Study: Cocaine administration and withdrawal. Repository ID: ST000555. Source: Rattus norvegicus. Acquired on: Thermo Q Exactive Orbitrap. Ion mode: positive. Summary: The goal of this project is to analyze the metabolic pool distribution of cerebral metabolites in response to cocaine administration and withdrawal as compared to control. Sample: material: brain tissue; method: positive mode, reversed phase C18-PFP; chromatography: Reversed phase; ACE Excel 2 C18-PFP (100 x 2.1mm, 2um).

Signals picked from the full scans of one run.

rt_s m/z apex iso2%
157 427.0 4.4e4 -
157 872.8 4.1e4 -
157 581.8 3.6e4 -
157 514.8 2.9e4 -
157 966.5 2.6e4 -
158 720.3 8.1e4 -
158 526.3 7.8e4 -
158 209.1 5.2e4 -
158 327.2 5.0e4 -
158 872.3 4.8e4 -
158 557.6 3.8e4 -
158 349.3 3.7e4 -
158 911.3 2.9e4 -
158 622.7 2.6e4 -
158 580.2 7.9e4 -
158 853.4 4.0e4 -
158 162.1 3.9e4 -
159 929.8 5.1e4 -
159 700.5 4.4e4 -
159 210.0 4.3e4 -
159 766.0 4.2e4 -
159 375.2 3.6e4 -
159 587.8 3.0e4 -
159 161.1 2.8e4 -
159 757.1 8.0e4 -
159 502.4 4.6e4 -
159 224.1 3.6e4 -
159 758.8 3.5e4 -
159 651.3 2.6e4 -
159 529.6 2.6e4 -
159 522.8 2.6e4 -
159 765.7 7.2e4 -
159 488.6 6.8e4 -
159 756.8 4.5e4 -
159 248.1 2.7e4 -
160 267.9 9.2e4 -
160 251.1 8.3e4 -
160 212.2 5.5e4 -
160 834.1 3.9e4 -
160 715.8 2.9e4 -
